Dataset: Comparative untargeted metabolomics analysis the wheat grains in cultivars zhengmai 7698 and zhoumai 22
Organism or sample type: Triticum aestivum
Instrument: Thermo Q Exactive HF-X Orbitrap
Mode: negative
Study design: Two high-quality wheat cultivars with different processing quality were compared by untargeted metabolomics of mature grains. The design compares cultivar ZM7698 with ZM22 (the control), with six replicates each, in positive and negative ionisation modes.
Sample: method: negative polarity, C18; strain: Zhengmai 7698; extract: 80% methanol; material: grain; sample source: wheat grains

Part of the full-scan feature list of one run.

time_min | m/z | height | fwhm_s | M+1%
10.61 | 961.1232 | 1.5e6 | 8 | -
10.61 | 1137.7570 | 1.3e6 | 4 | 55
10.61 | 547.1819 | 1.1e6 | 6 | -
10.62 | 395.3530 | 6.0e6 | 9 | 26
10.63 | 764.5246 | 3.3e6 | 15 | 48
10.64 | 892.5329 | 1.6e6 | 17 | 55
10.64 | 407.2478 | 1.3e6 | 5 | 34
10.65 | 248.9544 | 1.1e6 | 22 | -
10.67 | 773.5886 | 4.2e6 | 6 | 60
10.67 | 417.3740 | 1.0e6 | 8 | -
10.68 | 639.5575 | 2.3e6 | 4 | 46
10.69 | 371.2955 | 4.9e6 | 5 | 26
10.69 | 283.2643 | 3.7e6 | 5 | 19
10.69 | 341.3061 | 2.7e6 | 5 | 23
10.69 | 253.2171 | 1.1e6 | 6 | -
10.70 | 393.2778 | 3.8e6 | 5 | 25
10.70 | 339.2904 | 2.8e6 | 5 | 22
10.70 | 687.5060 | 2.0e6 | 9 | 48
10.70 | 575.4110 | 2.0e6 | 6 | 45
10.70 | 624.5578 | 1.4e6 | 10 | 38
10.70 | 609.5583 | 1.1e6 | 12 | -
10.70 | 461.3638 | 1.1e6 | 6 | -
10.71 | 591.4422 | 8.2e6 | 14 | 44
10.72 | 661.4692 | 4.7e6 | 7 | 40
10.72 | 681.6235 | 1.0e6 | 17 | -
10.73 | 658.8902 | 1.4e6 | 40 | -
10.74 | 762.5744 | 4.0e6 | 9 | 44
10.74 | 116.9197 | 3.4e6 | 15 | -
10.74 | 313.0787 | 2.2e6 | 19 | -
10.74 | 297.0470 | 1.6e6 | 21 | -
10.76 | 367.3219 | 1.1e6 | 8 | -
10.77 | 313.2750 | 3.3e6 | 5 | 23
10.77 | 680.6205 | 2.0e6 | 17 | -
10.77 | 913.5853 | 1.3e6 | 5 | 76
10.77 | 534.3567 | 1.2e6 | 7 | 35
10.77 | 718.5755 | 1.1e6 | 9 | -
10.78 | 623.4533 | 3.4e6 | 7 | 37
10.78 | 594.3782 | 2.5e6 | 7 | 42
10.78 | 629.3853 | 1.8e6 | 5 | 45
10.78 | 622.5056 | 1.7e6 | 7 | 43
10.78 | 659.4296 | 1.1e6 | 15 | -
10.78 | 700.4931 | 2.7e6 | 10 | 38
10.78 | 576.4999 | 2.3e6 | 7 | 40
10.78 | 766.8602 | 1.0e6 | 36 | -
10.79 | 791.5323 | 3.6e6 | 11 | 49
10.80 | 915.5999 | 2.3e6 | 5 | 63
10.80 | 1038.4851 | 1.3e6 | 13 | -
10.81 | 969.4938 | 3.6e6 | 9 | 52
10.82 | 851.5298 | 2.7e6 | 9 | 48
10.82 | 1105.4683 | 1.9e6 | 11 | -
10.82 | 899.4904 | 1.8e6 | 9 | 55
10.82 | 112.9806 | 1.3e6 | 13 | -
10.82 | 541.1986 | 1.0e6 | 5 | -
10.83 | 269.2486 | 3.6e6 | 6 | -
10.83 | 1037.4814 | 2.9e6 | 11 | -
10.83 | 1173.4559 | 1.6e6 | 10 | 54
10.84 | 337.2361 | 2.8e6 | 5 | 25
10.84 | 351.3270 | 1.6e6 | 8 | 27
10.85 | 307.2643 | 2.5e6 | 8 | 25
10.85 | 593.4791 | 1.6e6 | 5 | 37
10.86 | 827.5815 | 1.3e6 | 11 | -
10.86 | 1214.4192 | 1.2e6 | 16 | -
10.87 | 1063.6519 | 1.9e6 | 5 | 81
10.87 | 630.8862 | 1.8e6 | 43 | -
10.87 | 730.5037 | 1.7e6 | 10 | -
10.87 | 696.6153 | 1.6e6 | 29 | -
10.87 | 1132.7976 | 1.2e6 | 26 | -
10.87 | 327.2905 | 1.0e6 | 4 | -
10.88 | 768.6000 | 6.0e6 | 11 | 46
10.88 | 374.9066 | 3.6e6 | 48 | -
10.88 | 386.9397 | 1.7e6 | 57 | -
10.88 | 512.8785 | 1.3e6 | 45 | -
10.89 | 417.2412 | 5.5e6 | 7 | -
10.89 | 578.8691 | 3.9e6 | 43 | -
10.89 | 657.8890 | 3.3e6 | 39 | -
10.89 | 411.3844 | 3.3e6 | 8 | -
10.89 | 457.4052 | 2.5e6 | 8 | 34
10.89 | 1064.8102 | 1.8e6 | 34 | -
10.89 | 376.9033 | 1.1e6 | 45 | -
10.90 | 510.8815 | 3.7e6 | 45 | -
10.90 | 725.8768 | 2.5e6 | 38 | -
10.90 | 562.8986 | 2.0e6 | 42 | -
10.90 | 814.6059 | 2.0e6 | 12 | 55
10.90 | 522.9147 | 2.0e6 | 43 | -
10.90 | 454.9272 | 1.8e6 | 44 | -
10.90 | 894.8418 | 1.8e6 | 20 | -
10.90 | 221.6124 | 1.4e6 | 7 | -
10.90 | 382.9253 | 1.1e6 | 48 | -
10.90 | 536.8845 | 1.1e6 | 47 | -
10.91 | 825.5766 | 7.1e6 | 11 | 51
10.91 | 996.8228 | 2.9e6 | 34 | -
10.91 | 758.8668 | 2.7e6 | 32 | -
10.91 | 690.8795 | 2.6e6 | 34 | -
10.91 | 419.3531 | 2.2e6 | 8 | 36
10.91 | 503.2833 | 1.6e6 | 6 | 49
10.91 | 360.9743 | 1.1e6 | 48 | -
10.91 | 428.9617 | 1.1e6 | 44 | -
10.92 | 132.9224 | 8.2e6 | 42 | -
10.92 | 646.8570 | 2.9e6 | 43 | -
10.92 | 494.9110 | 1.9e6 | 44 | -
10.92 | 418.2448 | 1.3e6 | 6 | -
10.92 | 738.1262 | 1.2e6 | 6 | 52
10.92 | 743.4878 | 1.2e6 | 6 | -
10.92 | 412.3883 | 1.1e6 | 8 | -
10.92 | 444.8911 | 1.1e6 | 43 | -
10.93 | 479.3564 | 2.5e6 | 25 | 36
10.93 | 717.5279 | 2.3e6 | 11 | 27
10.93 | 771.5185 | 2.3e6 | 6 | 50
10.93 | 714.8445 | 2.0e6 | 42 | -
10.93 | 113.9251 | 1.8e6 | 11 | -
10.93 | 769.5034 | 1.7e6 | 6 | -
10.93 | 974.7229 | 1.6e6 | 6 | 65
10.93 | 738.8732 | 1.0e6 | 8 | 45
10.94 | 860.8478 | 7.2e6 | 37 | 18
10.94 | 471.3450 | 1.3e6 | 6 | -
10.94 | 797.5424 | 1.2e6 | 9 | -
10.94 | 726.8780 | 1.0e6 | 35 | -
10.94 | 433.3320 | 1.0e6 | 4 | -
10.94 | 863.7863 | 1.0e6 | 5 | 56
10.94 | 861.3495 | 1.0e6 | 12 | 122
10.95 | 397.3112 | 8.2e6 | 4 | 26
10.95 | 928.8355 | 4.5e6 | 37 | 22
10.95 | 505.4266 | 3.0e6 | 8 | 40
10.95 | 623.4535 | 2.2e6 | 6 | 49
10.95 | 962.8294 | 1.4e6 | 11 | -
10.95 | 622.8919 | 1.3e6 | 35 | -
10.95 | 580.8664 | 1.3e6 | 37 | -
10.96 | 385.9388 | 4.3e6 | 56 | -
10.96 | 116.9197 | 3.7e6 | 11 | -
10.96 | 442.8940 | 3.1e6 | 48 | -
10.96 | 698.6310 | 2.3e6 | 14 | 53
10.96 | 1078.4452 | 2.3e6 | 19 | 46
10.96 | 131.9433 | 2.2e6 | 10 | -
10.96 | 426.9232 | 2.0e6 | 46 | -
10.96 | 117.9179 | 1.1e6 | 11 | -
10.96 | 700.5370 | 1.1e6 | 6 | 40
10.97 | 121.0283 | 5.5e6 | 17 | -
10.97 | 605.4064 | 5.4e6 | 5 | 35
10.97 | 826.8548 | 2.4e6 | 34 | -
10.97 | 308.9159 | 1.5e6 | 61 | -
10.97 | 782.8319 | 1.5e6 | 37 | -
10.98 | 874.4835 | 5.7e6 | 19 | 49
10.98 | 942.4708 | 4.5e6 | 19 | 50
10.98 | 1010.4581 | 3.3e6 | 18 | 48
10.98 | 1146.4329 | 1.4e6 | 19 | -
10.98 | 698.8734 | 1.3e6 | 40 | -
11.00 | 489.2779 | 5.3e6 | 7 | 29
11.00 | 283.1105 | 2.0e6 | 6 | 21
11.01 | 165.0548 | 1.5e6 | 6 | -
11.05 | 840.6577 | 3.7e6 | 11 | 50
11.05 | 608.5267 | 2.4e6 | 8 | 39
11.05 | 431.3530 | 1.6e6 | 10 | 33
11.05 | 295.2641 | 1.3e6 | 5 | -
11.05 | 886.6636 | 1.2e6 | 8 | -
11.07 | 1029.5985 | 4.8e6 | 8 | 58
11.07 | 393.3013 | 2.8e6 | 5 | 31
11.07 | 661.5058 | 1.2e6 | 8 | 42
11.08 | 238.9314 | 2.3e6 | 92 | -
11.08 | 955.6008 | 1.8e6 | 7 | 57
11.08 | 1001.6081 | 1.5e6 | 7 | 53
11.08 | 1097.5856 | 1.3e6 | 8 | 63
11.09 | 1173.7613 | 3.5e6 | 7 | 74
11.09 | 489.3588 | 2.7e6 | 7 | 40
11.10 | 239.0595 | 5.9e6 | 8 | -
11.10 | 224.0270 | 2.2e6 | 8 | -
11.10 | 819.5296 | 2.1e6 | 7 | 56
11.10 | 225.0249 | 1.6e6 | 11 | -
11.10 | 166.0396 | 1.1e6 | 7 | -
11.12 | 826.5271 | 1.5e6 | 7 | 50
11.14 | 447.3845 | 1.1e6 | 5 | -
11.15 | 316.9391 | 1.4e6 | 4 | -
11.15 | 744.4911 | 1.1e6 | 21 | -
11.16 | 395.2776 | 2.8e6 | 5 | 26
11.16 | 451.3409 | 1.8e6 | 6 | 32
11.17 | 281.2849 | 1.2e6 | 5 | -
11.18 | 937.5903 | 4.5e6 | 6 | 63
11.18 | 1051.5829 | 2.0e6 | 6 | 67
11.19 | 429.3737 | 3.3e6 | 6 | 31
11.19 | 693.4948 | 2.0e6 | 5 | 37
11.19 | 435.3455 | 1.2e6 | 6 | 23
11.20 | 367.3581 | 5.8e6 | 8 | 29
11.20 | 891.5455 | 1.5e6 | 9 | 50
11.20 | 298.9428 | 1.2e6 | 17 | -
11.21 | 777.5529 | 3.6e6 | 8 | -
11.22 | 419.3167 | 3.9e6 | 5 | 28
11.23 | 248.9544 | 1.0e6 | 21 | -
11.24 | 691.1894 | 4.2e6 | 5 | 28
11.24 | 671.4664 | 3.8e6 | 19 | 45
11.24 | 759.1768 | 3.4e6 | 5 | 30
11.24 | 813.5299 | 1.3e6 | 9 | 60
11.25 | 555.2140 | 7.0e6 | 5 | 25
11.25 | 487.2266 | 6.3e6 | 5 | 25
11.25 | 419.2392 | 5.6e6 | 5 | 24
11.25 | 623.2018 | 4.7e6 | 5 | 29
11.25 | 1061.8244 | 4.3e6 | 5 | 80
11.25 | 827.1646 | 2.9e6 | 5 | 28
11.25 | 743.4877 | 2.5e6 | 19 | -
11.25 | 693.4505 | 2.4e6 | 14 | 45
11.25 | 778.5565 | 1.9e6 | 9 | -
11.25 | 895.1513 | 1.8e6 | 5 | 31
